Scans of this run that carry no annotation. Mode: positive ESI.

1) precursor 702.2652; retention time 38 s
(145.049 0.09); (163.060 0.31); (164.062 0.03); (263.060 0.04); (272.065 0.08); (281.070 0.10); (325.113 0.14); (343.121 0.03); (353.091 0.16); (362.096 1.00); (363.097 0.07); (365.107 0.29)

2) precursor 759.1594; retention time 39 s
(261.027 0.24); (279.040 0.50); (280.043 0.12); (321.052 0.71); (321.195 0.08); (362.109 0.12); (365.107 0.30); (373.971 0.08); (393.074 0.10); (417.048 0.54); (418.050 0.10); (419.040 0.24); (435.058 0.52); (436.070 0.15); (437.056 0.31); (483.101 1.00); (484.105 0.23); (485.099 0.16); (511.686 0.10); (543.126 0.09); (603.144 0.43); (622.030 0.10)

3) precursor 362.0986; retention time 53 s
(127.042 0.58); (130.997 0.44); (139.979 0.70); (152.978 0.46); (160.016 0.86); (172.943 0.52); (191.066 0.45); (204.975 0.43); (213.075 0.57); (216.879 0.44); (221.023 0.44); (233.953 0.53); (236.953 0.47); (261.027 0.46); (264.056 0.48); (270.009 0.47); (279.042 1.00); (297.031 0.41); (304.942 0.43); (320.959 0.42); (347.043 0.56); (347.088 0.93)

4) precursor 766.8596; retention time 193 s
(175.116 0.14); (183.148 1.00); (184.152 0.22); (199.072 0.44); (286.104 0.22); (326.189 0.24); (334.698 0.30); (339.689 0.21); (340.182 0.21); (348.694 0.15); (398.247 0.21); (401.168 0.15); (404.208 0.21); (413.217 0.21); (491.757 0.14); (512.299 0.95); (513.284 0.18); (575.926 0.26); (576.594 0.16); (678.371 0.19); (696.371 0.25); (697.370 0.15)

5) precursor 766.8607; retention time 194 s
(102.056 0.16); (111.055 0.17); (112.085 0.16); (175.117 0.35); (183.149 1.00); (184.152 0.20); (199.070 0.28); (211.139 0.39); (304.110 0.17); (305.174 0.20); (314.138 0.20); (331.176 0.34); (339.685 0.27); (398.249 0.40); (399.259 0.17); (484.290 0.22); (512.296 0.76); (513.295 0.23); (555.763 0.16); (575.936 0.26); (576.267 0.23); (696.374 0.17)

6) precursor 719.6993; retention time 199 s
(102.057 0.53); (106.025 0.41); (112.094 0.49); (175.121 0.77); (183.149 1.00); (195.118 0.47); (234.178 0.40); (365.230 0.56); (441.509 0.48); (482.837 0.42); (575.919 0.89); (576.247 0.69); (576.591 0.47); (588.021 0.52); (588.353 0.47); (591.277 0.41); (622.035 0.54); (634.378 0.42); (644.042 0.46); (649.710 0.49); (683.389 0.41); (687.055 0.44)

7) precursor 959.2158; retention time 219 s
(143.119 0.08); (171.113 0.06); (183.150 0.22); (189.124 0.07); (211.145 0.19); (286.177 1.00); (287.181 0.21); (288.152 0.07); (288.188 0.05); (385.243 0.11); (620.603 0.05); (634.600 0.05); (730.349 0.05); (787.879 0.07); (788.369 0.06); (805.160 0.05); (858.410 0.10); (858.648 0.08); (859.403 0.06); (862.703 0.05); (880.451 0.07); (911.922 0.05)

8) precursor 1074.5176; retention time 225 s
(86.099 0.08); (183.150 0.06); (211.141 0.27); (244.095 0.09); (268.169 0.06); (286.178 1.00); (287.184 0.20); (315.139 0.05); (385.241 0.09); (401.237 0.05); (430.153 0.06); (464.211 0.05); (633.934 0.06); (774.986 0.05); (775.340 0.06); (784.328 0.05); (866.899 0.05); (868.406 0.05); (940.073 0.06); (940.442 0.13); (950.805 0.05); (987.425 0.05)

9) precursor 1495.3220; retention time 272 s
(180.103 0.29); (263.171 0.24); (291.170 0.57); (293.188 1.00); (303.169 0.26); (321.179 0.95); (322.185 0.29); (388.219 0.18); (418.237 0.19); (453.245 0.18); (501.246 0.18); (501.308 0.39); (531.315 0.50); (552.319 0.29); (862.484 0.18); (1441.047 0.20); (1441.304 0.34); (1441.549 0.55); (1441.810 0.54); (1442.079 0.24); (1442.554 0.20); (1495.321 0.19)

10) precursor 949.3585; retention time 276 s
(110.071 0.30); (169.135 0.22); (183.149 1.00); (185.165 0.85); (197.129 0.24); (205.119 0.31); (211.144 0.67); (213.160 0.64); (226.119 0.69); (233.127 0.22); (280.166 0.20); (310.214 0.66); (325.187 0.32); (354.178 0.63); (365.206 0.21); (423.296 0.30); (448.233 0.25); (453.245 0.59); (552.313 0.42); (663.382 0.22); (812.440 0.20); (862.477 0.29)

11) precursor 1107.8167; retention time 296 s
(115.086 0.11); (183.149 0.12); (198.125 0.13); (211.143 0.10); (226.120 0.76); (227.122 0.10); (230.114 0.08); (323.173 0.14); (327.168 0.18); (328.158 0.07); (339.201 0.07); (345.175 1.00); (346.178 0.16); (408.262 0.11); (436.254 0.44); (437.257 0.12); (470.243 0.06); (507.224 0.07); (555.309 0.15); (598.294 0.08); (780.429 0.20); (781.432 0.08)

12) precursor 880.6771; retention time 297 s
(101.072 0.26); (115.089 0.25); (120.081 0.23); (183.149 0.86); (198.123 0.36); (200.142 0.22); (211.145 0.56); (226.120 1.00); (227.125 0.18); (245.128 0.20); (323.174 0.32); (325.192 0.25); (327.168 0.26); (339.207 0.19); (354.178 0.26); (396.228 0.20); (422.244 0.23); (436.253 0.27); (437.261 0.25); (440.245 0.21); (453.240 0.38); (624.362 0.33)

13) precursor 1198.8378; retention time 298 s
(183.151 0.20); (198.122 0.14); (211.145 0.40); (226.119 1.00); (226.156 0.14); (244.162 0.17); (309.154 0.17); (323.172 0.26); (327.168 0.32); (436.252 0.36); (437.263 0.16); (469.279 0.21); (507.223 0.15); (511.285 0.24); (624.370 0.44); (687.379 0.80); (687.882 0.52); (688.380 0.20); (697.362 0.16); (905.490 0.16); (1059.619 0.27); (1060.624 0.14)

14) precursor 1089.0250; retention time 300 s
(115.085 0.12); (169.134 0.13); (183.147 0.47); (197.127 0.11); (198.124 0.25); (211.144 0.54); (217.134 0.12); (226.118 1.00); (245.127 0.12); (268.165 0.22); (323.173 0.15); (324.230 0.13); (327.165 0.15); (339.203 0.12); (340.161 0.24); (354.179 0.12); (408.259 0.13); (410.241 0.20); (436.257 0.25); (453.245 0.19); (511.293 0.14); (598.300 0.14)

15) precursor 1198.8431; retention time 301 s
(101.072 0.16); (110.071 0.15); (183.149 0.43); (211.145 0.37); (226.118 1.00); (244.167 0.13); (309.156 0.14); (323.174 0.36); (327.165 0.21); (354.177 0.20); (388.165 0.16); (436.256 0.44); (437.259 0.15); (440.252 0.14); (470.244 0.21); (511.285 0.24); (598.309 0.20); (624.367 0.16); (687.380 0.30); (687.880 0.26); (697.366 0.14); (1059.612 0.24)

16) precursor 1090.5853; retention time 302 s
(110.072 0.15); (169.097 0.12); (169.133 0.12); (183.148 0.46); (198.123 0.14); (211.144 0.46); (226.119 1.00); (227.120 0.15); (245.127 0.12); (268.163 0.14); (323.170 0.28); (339.202 0.16); (340.189 0.13); (410.238 0.19); (436.258 0.21); (453.247 0.16); (470.242 0.12); (598.302 0.13); (624.369 0.12); (776.468 0.15); (862.477 0.15); (889.543 0.14)

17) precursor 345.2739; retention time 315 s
(95.090 0.05); (131.001 0.05); (133.002 0.05); (146.080 0.05); (160.978 0.04); (167.022 0.05); (173.096 0.05); (175.983 0.04); (183.180 0.04); (203.065 0.07); (219.055 0.08); (226.217 1.00); (227.219 0.36); (237.052 0.05); (240.233 0.63); (241.237 0.05); (242.243 0.07); (271.115 0.04); (304.365 0.05); (306.880 0.03)

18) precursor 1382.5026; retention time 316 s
(211.141 0.33); (226.117 0.41); (244.170 0.44); (318.147 0.35); (367.235 0.42); (410.239 0.49); (425.247 0.32); (453.248 0.41); (465.213 0.42); (473.237 0.32); (480.316 0.39); (523.320 0.32); (566.326 0.45); (578.302 0.31); (683.370 0.45); (736.365 0.38); (889.548 0.37); (1167.596 0.37); (1284.698 0.47); (1363.725 1.00); (1364.739 0.69); (1365.738 0.39)

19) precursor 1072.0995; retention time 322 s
(101.074 0.24); (169.132 0.14); (183.150 0.42); (211.142 0.41); (226.117 1.00); (240.097 0.34); (245.127 0.16); (323.172 0.48); (327.167 0.22); (354.178 0.20); (372.150 0.15); (436.252 0.32); (453.239 0.31); (470.242 0.17); (473.237 0.19); (552.314 0.20); (598.296 0.17); (624.378 0.20); (625.379 0.23); (729.402 0.15); (744.420 0.16); (922.497 0.16)

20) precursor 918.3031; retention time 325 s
(183.148 0.46); (197.131 0.15); (198.126 0.24); (199.104 0.15); (200.143 0.17); (211.144 0.35); (217.137 0.14); (226.120 1.00); (226.153 0.30); (227.123 0.24); (233.127 0.16); (239.118 0.14); (266.150 0.18); (323.174 0.21); (356.197 0.26); (444.236 0.16); (453.245 0.21); (511.289 0.26); (533.306 0.20); (604.332 0.15); (640.386 0.27); (663.409 0.15)

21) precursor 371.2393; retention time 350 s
(95.090 0.06); (107.049 0.07); (110.979 0.06); (135.067 0.07); (149.023 0.05); (151.988 0.08); (160.032 0.06); (177.006 0.06); (178.008 0.06); (193.123 0.06); (202.010 0.05); (213.210 0.06); (219.012 0.10); (236.111 0.06); (254.247 0.28); (255.255 0.05); (260.993 0.05); (268.264 1.00); (269.267 0.11); (291.034 0.07); (310.170 0.06); (371.239 0.38)

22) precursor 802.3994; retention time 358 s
(122.062 0.12); (140.070 0.06); (152.070 0.19); (188.091 0.08); (220.035 0.08); (250.046 0.06); (294.072 0.14); (337.273 1.00); (338.276 0.35); (339.277 0.09); (350.138 0.08); (478.291 0.09); (488.044 0.06); (538.294 0.35); (539.303 0.17); (556.304 0.80); (557.307 0.27); (558.306 0.07); (586.319 0.14); (587.315 0.12); (604.331 0.10); (766.369 0.10)

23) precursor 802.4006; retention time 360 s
(122.064 0.07); (134.060 0.07); (152.069 0.12); (170.080 0.10); (188.094 0.08); (220.035 0.13); (226.116 0.11); (293.224 0.07); (337.275 1.00); (338.274 0.20); (478.310 0.09); (487.954 0.07); (538.291 0.09); (539.285 0.07); (556.307 0.72); (557.305 0.48); (558.317 0.12); (586.312 0.07); (604.334 0.09); (744.999 0.08); (784.365 0.07); (802.393 0.13)

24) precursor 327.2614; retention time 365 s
(102.095 0.06); (121.102 0.06); (128.069 0.06); (173.029 0.04); (181.159 0.06); (195.033 0.04); (200.903 0.05); (211.097 0.10); (226.218 1.00); (227.221 0.13); (228.110 0.05); (247.125 0.10); (251.115 0.05); (265.135 0.11); (267.061 0.05); (268.266 0.04); (269.112 0.05); (283.135 0.05); (288.118 0.05); (288.155 0.05); (288.202 0.06); (325.169 0.04)

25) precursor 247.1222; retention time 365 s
(84.961 0.10); (102.971 0.12); (105.002 0.08); (105.036 0.10); (110.978 0.12); (123.047 0.08); (125.092 0.07); (161.089 0.08); (167.102 0.09); (168.039 0.07); (176.064 0.09); (181.047 0.09); (186.070 0.09); (191.019 0.07); (211.100 0.36); (212.104 0.08); (229.110 0.57); (230.113 0.12); (247.121 1.00)

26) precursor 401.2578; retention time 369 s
(103.070 0.03); (115.966 0.03); (128.072 0.03); (205.019 0.03); (209.167 0.03); (211.103 0.23); (217.073 0.04); (229.112 0.33); (230.113 0.06); (247.088 0.06); (247.124 0.68); (247.295 0.03); (248.123 0.11); (248.981 0.05); (249.155 0.09); (251.940 0.03); (255.051 0.03); (265.132 1.00); (265.175 0.06); (266.140 0.15); (283.140 0.12); (382.314 0.03)

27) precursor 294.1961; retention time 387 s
(95.083 0.08); (98.974 0.10); (99.020 0.05); (112.027 0.08); (123.116 0.04); (130.999 0.22); (133.108 0.04); (134.997 0.07); (149.012 0.30); (167.021 0.27); (171.018 0.05); (183.175 0.05); (185.079 0.05); (223.050 0.13); (239.132 0.20); (243.137 0.05); (257.140 0.40); (257.206 0.08); (258.149 0.04); (259.151 0.06); (275.154 1.00); (276.155 0.18)

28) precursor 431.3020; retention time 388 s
(95.083 0.08); (109.102 0.07); (112.029 0.16); (131.001 0.38); (149.014 0.37); (167.024 0.51); (183.172 0.09); (203.109 0.28); (223.047 0.84); (225.061 0.07); (239.133 0.14); (257.143 0.20); (275.152 1.00); (293.167 0.21); (294.165 0.09); (294.196 0.30); (294.697 0.10); (311.174 0.09); (331.180 0.68); (332.177 0.12); (349.190 0.94); (350.195 0.11)

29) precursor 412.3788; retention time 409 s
(97.054 0.08); (99.989 0.08); (102.090 0.25); (105.984 0.06); (119.082 0.10); (134.995 0.06); (137.973 0.10); (152.005 0.07); (164.987 0.09); (168.991 0.09); (172.982 0.09); (251.023 0.07); (255.233 0.89); (256.210 0.07); (256.236 0.17); (272.256 0.22); (273.278 0.06); (300.912 0.07); (304.137 0.08); (312.292 1.00); (351.186 0.08); (397.234 0.06)

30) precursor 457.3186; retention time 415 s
(239.133 0.16); (257.143 0.26); (275.153 1.00); (276.155 0.14); (277.187 0.06); (293.164 0.44); (311.174 0.05)

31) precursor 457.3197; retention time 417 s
(239.132 0.14); (257.142 0.23); (258.147 0.03); (275.153 1.00); (276.156 0.13); (277.184 0.06); (293.164 0.39); (294.167 0.06); (311.176 0.04)

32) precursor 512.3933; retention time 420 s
(93.069 0.04); (102.093 0.05); (123.118 0.15); (255.234 0.43); (275.156 0.08); (312.289 1.00); (313.291 0.26); (314.206 0.04); (353.196 0.04); (512.398 0.14)

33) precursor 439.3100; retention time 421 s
(109.102 0.03); (116.989 0.04); (189.004 0.03); (239.132 0.27); (240.134 0.03); (241.135 0.04); (257.143 0.25); (275.152 1.00); (276.152 0.16); (293.165 0.45); (311.174 0.14); (437.194 0.04)

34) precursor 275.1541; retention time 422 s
(115.006 0.02); (133.019 0.01); (138.000 0.02); (147.103 0.01); (176.088 0.01); (198.103 0.02); (205.076 0.02); (209.134 0.02); (209.918 0.01); (213.083 0.02); (222.098 0.01); (229.089 0.02); (239.132 0.26); (240.108 0.01); (240.132 0.04); (247.087 0.02); (256.256 0.02); (257.141 0.30); (258.145 0.03); (259.179 0.02); (270.265 0.02); (275.153 1.00)

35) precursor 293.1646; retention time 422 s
(84.959 0.04); (239.135 0.22); (240.132 0.06); (257.141 0.34); (258.143 0.06); (275.154 1.00); (276.158 0.19); (278.164 0.04); (293.163 0.34)

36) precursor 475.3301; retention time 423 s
(239.132 0.10); (257.142 0.16); (275.153 1.00); (276.158 0.10); (293.164 0.27); (294.166 0.04); (311.177 0.05)

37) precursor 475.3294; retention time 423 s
(239.130 0.10); (240.136 0.04); (257.139 0.21); (258.149 0.04); (275.153 1.00); (276.158 0.09); (277.158 0.04); (293.165 0.36); (294.165 0.07); (311.175 0.06); (457.319 0.07)

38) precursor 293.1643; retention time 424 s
(213.079 0.03); (239.132 0.19); (257.141 0.27); (258.144 0.06); (275.152 1.00); (276.159 0.18); (277.151 0.05); (293.163 0.34)

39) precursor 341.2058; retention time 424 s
(95.087 0.09); (105.032 0.09); (115.963 0.10); (116.967 0.09); (118.981 0.14); (145.110 0.07); (148.962 0.16); (150.956 0.16); (153.089 0.07); (157.019 0.07); (158.997 0.13); (189.006 0.12); (202.166 0.07); (239.129 0.08); (257.138 0.10); (275.154 1.00); (276.158 0.17); (281.249 0.08); (293.167 0.22); (294.176 0.08); (313.284 0.07); (341.207 0.41)

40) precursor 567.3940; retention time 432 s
(149.013 0.06); (168.053 0.06); (261.140 0.06); (263.199 0.05); (265.150 0.13); (267.166 0.15); (268.168 0.05); (283.160 0.34); (285.175 0.33); (286.172 0.10); (301.168 0.47); (302.169 0.09); (303.187 1.00); (304.186 0.20); (321.194 0.28); (322.200 0.09); (322.724 0.04); (341.208 0.07); (347.211 0.04); (357.190 0.06); (359.209 0.07); (567.396 0.22)

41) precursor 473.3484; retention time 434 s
(95.086 0.07); (112.028 0.25); (131.001 0.23); (149.013 0.19); (167.023 0.34); (211.205 0.09); (217.127 0.46); (223.048 0.67); (226.134 0.09); (267.164 0.23); (285.174 0.36); (285.242 0.09); (303.185 1.00); (304.187 0.13); (321.197 0.20); (322.226 0.47); (322.726 0.14); (341.201 0.07); (359.211 0.42); (360.214 0.12); (377.223 0.42); (378.226 0.12)

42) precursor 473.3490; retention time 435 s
(95.086 0.07); (112.028 0.18); (131.001 0.28); (149.013 0.17); (167.023 0.34); (217.129 0.42); (223.049 0.73); (226.132 0.08); (267.166 0.27); (285.172 0.35); (285.240 0.10); (286.179 0.05); (303.185 1.00); (304.189 0.11); (321.195 0.18); (322.227 0.26); (322.732 0.10); (359.211 0.50); (360.216 0.08); (377.222 0.49); (378.223 0.13); (473.344 0.19)

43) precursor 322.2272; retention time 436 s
(95.086 0.11); (112.031 0.06); (112.994 0.05); (121.033 0.05); (127.114 0.05); (131.000 0.24); (134.999 0.07); (149.012 0.12); (150.014 0.04); (167.020 0.27); (182.992 0.04); (183.134 0.04); (191.180 0.04); (193.039 0.06); (223.062 0.07); (267.158 0.17); (285.175 0.44); (286.184 0.08); (297.116 0.04); (303.183 1.00); (304.193 0.08); (311.367 0.04)

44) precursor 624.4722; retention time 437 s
(217.128 0.06); (223.048 0.03); (303.183 0.05); (321.238 0.03); (322.225 0.16); (322.727 0.04); (325.236 0.97); (326.238 0.06); (359.206 0.03); (477.989 0.04); (540.005 0.13); (558.018 0.04); (622.029 1.00)

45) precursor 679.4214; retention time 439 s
(267.164 0.18); (285.174 0.26); (286.178 0.07); (303.185 1.00); (303.238 0.04); (304.185 0.12); (321.195 0.22); (341.204 0.27); (359.212 0.54); (360.216 0.07); (375.250 0.19); (377.181 0.09); (377.221 0.12); (395.188 0.10); (397.182 0.04); (413.200 0.04); (551.404 0.10); (552.431 0.05); (569.406 0.30); (570.410 0.06); (587.414 0.05); (643.446 0.04)

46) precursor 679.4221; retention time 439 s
(267.166 0.08); (285.174 0.18); (303.184 1.00); (304.188 0.20); (321.197 0.18); (341.201 0.25); (341.707 0.04); (342.214 0.04); (359.210 0.31); (360.215 0.09); (375.251 0.07); (377.222 0.15); (378.190 0.03); (433.244 0.03); (551.402 0.09); (569.409 0.13); (570.411 0.06); (587.414 0.05); (588.425 0.03)

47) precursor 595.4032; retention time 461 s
(301.202 0.05); (317.180 0.76); (318.182 0.13); (319.183 0.03); (335.190 1.00); (336.194 0.22)

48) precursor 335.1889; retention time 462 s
(122.972 0.09); (131.000 0.22); (140.986 0.21); (143.000 0.12); (152.997 0.08); (157.015 0.22); (167.002 0.28); (170.996 0.27); (174.989 0.25); (177.023 0.09); (189.007 0.41); (191.006 0.12); (201.006 0.10); (205.021 0.11); (213.034 0.12); (317.180 0.94); (318.183 0.25); (329.117 0.14); (331.139 0.10); (332.137 0.10); (333.151 0.20); (335.191 1.00)

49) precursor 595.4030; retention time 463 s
(317.179 0.91); (318.184 0.18); (335.190 1.00); (336.194 0.21)

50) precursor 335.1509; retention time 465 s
(130.997 0.08); (140.983 0.12); (143.000 0.15); (149.011 0.08); (153.992 0.09); (155.003 0.11); (156.981 0.09); (164.999 0.13); (167.016 0.13); (170.998 0.18); (171.036 0.16); (173.010 0.08); (174.992 0.15); (185.010 0.15); (189.007 0.13); (191.003 0.08); (203.018 0.09); (282.092 0.08); (317.180 1.00); (318.189 0.10); (331.141 0.07); (333.161 0.16)

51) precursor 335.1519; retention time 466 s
(142.978 0.18); (148.988 0.20); (155.001 0.21); (165.001 0.13); (167.017 0.17); (168.996 0.26); (169.015 0.36); (170.999 0.17); (174.989 0.46); (176.984 0.14); (182.995 0.14); (189.006 0.19); (199.005 0.13); (201.020 0.13); (213.021 0.14); (227.099 0.13); (253.076 0.14); (297.131 0.13); (317.177 1.00); (329.123 0.17); (331.131 0.14); (333.147 0.18)

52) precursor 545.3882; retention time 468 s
(317.179 0.70); (318.185 0.18); (335.190 1.00); (336.194 0.17)

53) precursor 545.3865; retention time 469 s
(140.066 0.05); (301.201 0.04); (317.179 0.63); (318.180 0.21); (335.188 1.00); (335.250 0.03); (336.196 0.18); (353.206 0.05); (369.190 0.03)

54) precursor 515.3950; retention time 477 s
(109.102 0.07); (112.025 0.14); (131.001 0.13); (149.012 0.15); (167.022 0.36); (223.050 1.00); (224.054 0.12); (231.142 0.74); (239.237 0.08); (240.151 0.09); (295.199 0.14); (313.204 0.24); (313.276 0.15); (314.209 0.10); (331.213 0.93); (332.223 0.22); (349.224 0.16); (350.258 0.95); (350.759 0.27); (387.241 0.60); (388.248 0.12); (405.248 0.28)

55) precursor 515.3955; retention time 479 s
(112.031 0.10); (131.001 0.14); (149.013 0.25); (167.021 0.17); (223.050 0.95); (231.143 0.65); (239.237 0.12); (240.146 0.14); (295.196 0.14); (313.204 0.38); (313.272 0.15); (314.208 0.11); (314.279 0.10); (331.216 1.00); (332.219 0.13); (349.230 0.18); (350.256 0.89); (350.758 0.24); (387.240 0.67); (388.243 0.26); (391.239 0.09); (405.249 0.18)

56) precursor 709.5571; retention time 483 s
(317.181 0.03); (339.287 0.03); (343.197 0.04); (353.266 1.00); (354.273 0.27); (365.098 0.04); (379.283 0.77); (380.282 0.19)

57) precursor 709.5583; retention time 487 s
(353.266 0.39); (354.269 0.09); (379.282 1.00); (380.285 0.22)

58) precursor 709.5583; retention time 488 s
(353.267 0.33); (354.270 0.07); (379.282 1.00); (380.284 0.19)

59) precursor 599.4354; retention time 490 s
(319.194 0.24); (320.198 0.05); (337.205 1.00); (338.210 0.15); (355.216 0.20); (356.219 0.06)

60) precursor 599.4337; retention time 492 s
(319.193 0.25); (320.198 0.05); (337.206 1.00); (338.210 0.14); (355.215 0.19)

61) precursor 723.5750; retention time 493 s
(365.105 0.08); (367.283 0.30); (368.280 0.08); (379.282 1.00); (380.285 0.28)

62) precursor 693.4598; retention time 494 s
(174.987 0.08); (189.009 0.35); (198.998 0.08); (199.026 0.14); (225.044 0.18); (226.047 0.08); (239.054 0.15); (253.076 0.10); (261.041 0.09); (265.075 0.09); (335.156 0.19); (337.165 1.00); (338.168 0.20); (339.166 0.30); (339.236 0.09); (352.186 0.08); (353.265 0.10); (355.192 0.13); (367.285 0.09); (379.283 0.08); (413.218 0.11); (415.219 0.12)

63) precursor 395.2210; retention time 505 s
(116.972 0.40); (131.001 0.19); (145.012 0.20); (148.961 0.35); (149.012 0.30); (156.979 0.34); (158.994 0.20); (170.994 0.93); (173.011 0.34); (174.989 0.83); (176.986 0.26); (177.004 0.26); (179.002 0.29); (181.051 0.32); (185.012 0.43); (187.028 0.25); (189.005 1.00); (191.003 0.29); (191.021 0.27); (195.067 0.18); (203.022 0.20); (367.198 0.19)

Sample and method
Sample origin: Homo sapiens
Mass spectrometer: maXis
Sample: clinical group: healthy; extract: methanol-water (4:1); material: breast milk; method: positive ESI, C18 RP-UPLC, maXis Impact, 5 uL injection
MassIVE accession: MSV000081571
